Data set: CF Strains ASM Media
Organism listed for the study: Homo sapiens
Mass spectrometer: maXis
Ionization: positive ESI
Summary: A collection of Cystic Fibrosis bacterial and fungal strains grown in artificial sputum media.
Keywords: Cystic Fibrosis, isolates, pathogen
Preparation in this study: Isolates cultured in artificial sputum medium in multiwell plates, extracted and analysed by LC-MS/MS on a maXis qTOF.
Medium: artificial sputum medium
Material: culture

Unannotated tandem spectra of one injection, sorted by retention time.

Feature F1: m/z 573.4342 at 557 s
MZ | 573.4346 | 135.0947 | 478.3286 | 530.5374 | 88.0487 | 195.0040 | 286.3023 | 147.1157 | 118.0842 | 147.0000
intensity | 100 | 13 | 10 | 10 | 10 | 10 | 10 | 9 | 9 | 9

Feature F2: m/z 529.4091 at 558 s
MZ | 529.4081 | 358.2567 | 121.0665 | 202.1072 | 128.0745 | 362.8616 | 284.2711 | 149.0242 | 309.2008 | 419.2006
intensity | 100 | 12 | 11 | 11 | 11 | 10 | 10 | 10 | 9 | 9

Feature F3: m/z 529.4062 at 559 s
MZ | 529.4065 | 101.0575 | 61.0464 | 204.0025 | 175.0852 | 517.8085 | 264.2701 | 422.2914 | 388.4009 | 188.0635
intensity | 100 | 16 | 15 | 15 | 15 | 15 | 14 | 13 | 12 | 12

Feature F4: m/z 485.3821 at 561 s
MZ | 485.3813 | 258.2827 | 254.2921 | 281.0993 | 431.2514 | 308.9141 | 178.1256 | 445.7701 | 366.2166 | 93.1301
intensity | 100 | 12 | 9 | 9 | 9 | 8 | 7 | 7 | 7 | 7

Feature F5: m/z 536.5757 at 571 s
MZ | 536.5771 | 284.2941 | 264.2658 | 282.2776 | 118.0885 | 285.3346 | 105.0712 | 397.3644 | 519.0803 | 454.7885
intensity | 100 | 14 | 11 | 10 | 7 | 7 | 7 | 6 | 6 | 6

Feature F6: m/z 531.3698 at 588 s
MZ | 361.1917 | 305.1295 | 417.2547 | 362.1944 | 473.3140 | 418.2549 | 306.1315 | 474.3243 | 418.3011 | 249.0588
intensity | 100 | 36 | 27 | 23 | 16 | 12 | 11 | 8 | 8 | 7

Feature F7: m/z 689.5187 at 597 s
MZ | 689.5145 | 117.0897 | 133.0874 | 87.0424 | 201.1107 | 184.0752 | 685.5276 | 552.0879 | 687.5357 | 591.6027
intensity | 100 | 10 | 6 | 5 | 5 | 5 | 5 | 5 | 5 | 5

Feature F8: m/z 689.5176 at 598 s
MZ | 689.5162 | 89.0588 | 319.2228 | 521.4832 | 307.1906 | 416.2549 | 135.1132 | 201.0742 | 386.3779 | 342.7682
intensity | 100 | 4 | 3 | 3 | 3 | 3 | 2 | 2 | 2 | 2

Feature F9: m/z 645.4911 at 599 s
MZ | 645.4883 | 264.2705 | 96.0805 | 99.0763 | 89.0592 | 600.6593 | 252.2696 | 300.2861 | 141.1285 | 642.9295
intensity | 100 | 7 | 4 | 4 | 3 | 3 | 3 | 3 | 3 | 3

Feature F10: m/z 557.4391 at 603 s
MZ | 557.4374 | 305.1680 | 554.5519 | 465.9366 | 129.0503 | 376.1851 | 555.3621 | 283.2896 | 493.3872 | 87.0443
intensity | 100 | 9 | 9 | 5 | 5 | 5 | 5 | 5 | 5 | 5

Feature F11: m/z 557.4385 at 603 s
MZ | 557.4386 | 284.2910 | 355.0579 | 180.1342 | 514.3399 | 197.1891 | 476.1397 | 144.9345 | 271.2617 | 356.0625
intensity | 100 | 2 | 2 | 2 | 2 | 2 | 2 | 2 | 2 | 2

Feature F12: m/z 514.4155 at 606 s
MZ | 514.4157 | 512.5643 | 510.5466 | 225.1532 | 334.2323 | 364.7913 | 191.1124 | 256.2611 | 190.8789 | 170.1906
intensity | 100 | 14 | 12 | 12 | 12 | 12 | 11 | 11 | 11 | 10

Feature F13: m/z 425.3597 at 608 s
MZ | 425.3606 | 184.2151 | 202.1072 | 384.2982 | 82.9468 | 242.2871 | 135.1247 | 292.3002 | 422.3320 | 85.0254
intensity | 100 | 12 | 11 | 11 | 10 | 10 | 9 | 9 | 9 | 9

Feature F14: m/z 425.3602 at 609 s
MZ | 425.3590 | 184.1280 | 356.1938 | 312.2982 | 107.0796 | 221.0617 | 184.8901 | 367.1642 | 423.1860 | 124.9954
intensity | 100 | 14 | 13 | 11 | 10 | 10 | 10 | 10 | 10 | 9

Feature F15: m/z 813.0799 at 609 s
MZ | 184.0730 | 186.1212 | 810.5952 | 117.0895 | 175.1319 | 87.0424 | 809.6000 | 291.2148 | 233.1742 | 215.1461
intensity | 100 | 53 | 40 | 38 | 30 | 19 | 17 | 17 | 13 | 12

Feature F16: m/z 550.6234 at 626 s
MZ | 550.6252 | 494.5628 | 509.5480 | 206.9141 | 282.2794 | 547.4112 | 115.0751 | 321.1279 | 133.0875 | 547.2739
intensity | 100 | 16 | 12 | 10 | 9 | 9 | 9 | 9 | 9 | 9

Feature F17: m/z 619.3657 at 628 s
MZ | 619.3660 | 616.5778 | 586.6160 | 216.9236 | 617.5812 | 265.2648 | 234.0383 | 287.2448 | 225.2636 | 264.2668
intensity | 100 | 31 | 25 | 24 | 23 | 22 | 21 | 21 | 20 | 20

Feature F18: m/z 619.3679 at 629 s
MZ | 619.3720 | 264.2690 | 540.0045 | 617.4091 | 456.4516 | 477.9984 | 184.0748 | 117.0905 | 169.0748 | 265.9387
intensity | 100 | 57 | 53 | 27 | 26 | 26 | 24 | 24 | 23 | 22

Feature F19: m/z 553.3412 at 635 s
MZ | 550.6266 | 497.2805 | 551.6307 | 441.2165 | 298.3455 | 47.0696 | 193.1872 | 419.2287 | 256.2579 | 117.9610
intensity | 100 | 70 | 58 | 34 | 22 | 13 | 12 | 12 | 12 | 11

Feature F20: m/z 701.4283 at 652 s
MZ | 701.4304 | 490.4969 | 699.6021 | 264.2673 | 663.0343 | 181.0854 | 482.9483 | 105.0713 | 342.2166 | 698.9536
intensity | 100 | 22 | 18 | 14 | 13 | 13 | 13 | 13 | 12 | 11

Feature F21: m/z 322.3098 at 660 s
MZ | 322.3105 | 97.0513 | 110.0584 | 208.1655 | 303.1311 | 180.1368 | 108.0692 | 136.1201 | 82.0656 | 92.8617
intensity | 100 | 19 | 16 | 8 | 5 | 5 | 5 | 5 | 4 | 4

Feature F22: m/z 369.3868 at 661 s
MZ | 324.3241 | 325.3243 | 256.2643 | 312.3264 | 313.3284 | 241.1559 | 88.0729 | 129.0887 | 237.0800 | 283.2664
intensity | 100 | 39 | 36 | 33 | 32 | 24 | 23 | 20 | 19 | 19

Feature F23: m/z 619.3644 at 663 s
MZ | 619.3660 | 559.5051 | 540.0091 | 616.5732 | 560.5326 | 264.2675 | 351.9619 | 616.6168 | 478.9983 | 230.0595
intensity | 100 | 24 | 22 | 15 | 14 | 14 | 14 | 13 | 12 | 12

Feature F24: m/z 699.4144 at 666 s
MZ | 699.4151 | 120.9658 | 582.5099 | 605.5181 | 577.5262 | 599.5248 | 311.2909 | 631.4915 | 696.6166 | 446.2487
intensity | 100 | 23 | 20 | 19 | 19 | 17 | 17 | 16 | 15 | 15

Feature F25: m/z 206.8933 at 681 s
MZ | 150.0670 | 124.0863 | 148.0865 | 116.9528 | 146.9421 | 166.0962 | 149.0751 | 135.0901 | 126.0154 | 162.0996
intensity | 100 | 33 | 12 | 12 | 10 | 10 | 10 | 8 | 8 | 7

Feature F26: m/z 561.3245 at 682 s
MZ | 559.5179 | 559.3811 | 515.3116 | 284.2946 | 242.2934 | 455.2253 | 282.2820 | 544.5062 | 125.0266 | 419.2332
intensity | 100 | 76 | 60 | 40 | 28 | 27 | 26 | 23 | 23 | 23

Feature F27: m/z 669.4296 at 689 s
MZ | 629.3738 | 630.3697 | 264.2661 | 200.1196 | 203.1200 | 327.9423 | 134.9999 | 250.1501 | 560.3812 | 629.4655
intensity | 100 | 24 | 15 | 14 | 13 | 12 | 11 | 11 | 11 | 11

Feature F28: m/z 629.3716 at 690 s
MZ | 629.3730 | 496.8197 | 161.1291 | 515.2664 | 175.0376 | 395.3576 | 87.0424 | 602.2532 | 559.2055 | 627.3545
intensity | 100 | 10 | 10 | 9 | 9 | 9 | 9 | 9 | 9 | 9

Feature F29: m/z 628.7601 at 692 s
MZ | 302.7092 | 215.1378 | 559.4078 | 273.1871 | 184.8875 | 462.9681 | 626.5768 | 398.0421 | 186.1220 | 88.0450
intensity | 100 | 94 | 93 | 92 | 90 | 90 | 89 | 86 | 85 | 83

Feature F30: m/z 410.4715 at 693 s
MZ | 410.4708 | 117.9589 | 155.0857 | 256.2664 | 214.2484 | 408.4604 | 111.1178 | 283.3200 | 199.0302 | 408.3760
intensity | 100 | 13 | 12 | 12 | 11 | 11 | 10 | 8 | 8 | 8

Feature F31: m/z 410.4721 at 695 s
MZ | 410.4703 | 298.8788 | 186.2202 | 324.1950 | 304.1391 | 227.2429 | 281.1058 | 286.1441 | 343.2467 | 175.0061
intensity | 100 | 14 | 13 | 13 | 11 | 11 | 11 | 10 | 10 | 10

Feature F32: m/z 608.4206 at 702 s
MZ | 608.4161 | 221.0856 | 493.3879 | 177.1269 | 381.3114 | 353.8046 | 315.2739 | 95.0894 | 439.9974 | 606.7013
intensity | 100 | 18 | 16 | 14 | 13 | 12 | 12 | 12 | 12 | 12

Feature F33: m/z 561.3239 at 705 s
MZ | 561.3207 | 559.5165 | 559.3818 | 199.1868 | 286.3252 | 320.9598 | 488.2384 | 207.2197 | 559.3032 | 331.2656
intensity | 100 | 70 | 53 | 15 | 14 | 13 | 13 | 13 | 12 | 12

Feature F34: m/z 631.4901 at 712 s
MZ | 631.4878 | 530.3734 | 531.3857 | 576.4956 | 586.4429 | 319.2268 | 474.3106 | 215.0533 | 474.1642 | 585.3777
intensity | 100 | 33 | 28 | 24 | 23 | 21 | 18 | 17 | 14 | 14

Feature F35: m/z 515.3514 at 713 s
MZ | 515.3531 | 283.2737 | 256.2666 | 513.5012 | 102.0911 | 231.7810 | 127.1491 | 371.2432 | 441.9544 | 446.2398
intensity | 100 | 24 | 19 | 17 | 14 | 12 | 11 | 11 | 10 | 10

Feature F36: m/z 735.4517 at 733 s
MZ | 735.4522 | 184.0733 | 619.5189 | 620.5151 | 732.5831 | 619.5574 | 654.9968 | 239.2366 | 570.1835 | 322.2689
intensity | 100 | 41 | 31 | 19 | 15 | 15 | 14 | 14 | 14 | 13

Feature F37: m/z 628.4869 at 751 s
MZ | 560.5013 | 561.5079 | 562.5091 | 230.2492 | 356.9481 | 102.9143 | 563.5004 | 232.8961 | 533.3197 | 562.5584
intensity | 100 | 46 | 28 | 17 | 15 | 15 | 13 | 12 | 11 | 11

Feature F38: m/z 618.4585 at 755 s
MZ | 560.5009 | 561.5042 | 562.5023 | 80.9493 | 147.1157 | 533.3340 | 261.1209 | 245.1265 | 293.1334 | 540.0120
intensity | 100 | 32 | 19 | 14 | 12 | 11 | 10 | 10 | 10 | 9

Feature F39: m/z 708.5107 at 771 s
MZ | 663.4526 | 495.2687 | 607.3911 | 551.3267 | 608.3926 | 664.4572 | 552.3356 | 639.5002 | 496.2701 | 609.4008
intensity | 100 | 95 | 75 | 71 | 50 | 40 | 39 | 18 | 17 | 11

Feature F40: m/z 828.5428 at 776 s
MZ | 166.0980 | 165.1126 | 167.0937 | 686.4300 | 664.4601 | 163.0959 | 126.0690 | 687.4594 | 206.1287 | 124.0853
intensity | 100 | 17 | 16 | 15 | 10 | 9 | 9 | 9 | 9 | 8

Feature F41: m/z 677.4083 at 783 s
MZ | 551.3297 | 495.2643 | 607.3904 | 663.4510 | 608.3900 | 677.4070 | 664.4547 | 552.3289 | 496.2733 | 439.2070
intensity | 100 | 87 | 78 | 68 | 24 | 22 | 21 | 20 | 16 | 16

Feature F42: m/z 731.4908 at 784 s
MZ | 686.4411 | 687.4426 | 688.4471 | 685.4344 | 184.0730 | 674.6048 | 689.4459 | 231.0586 | 86.0955 | 698.4438
intensity | 100 | 78 | 30 | 18 | 17 | 8 | 7 | 7 | 6 | 6

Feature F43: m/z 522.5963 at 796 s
MZ | 522.5980 | 184.8847 | 267.0029 | 104.1035 | 128.9691 | 277.0082 | 185.0740 | 349.1794 | 195.9294 | 184.0693
intensity | 100 | 11 | 11 | 11 | 10 | 10 | 9 | 9 | 9 | 8

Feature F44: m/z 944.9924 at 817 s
MZ | 945.0061 | 898.8362 | 718.8047 | 404.6805 | 715.7542 | 690.1675 | 895.3711 | 251.1855 | 376.7560 | 718.6501
intensity | 100 | 67 | 60 | 55 | 49 | 48 | 47 | 45 | 45 | 45
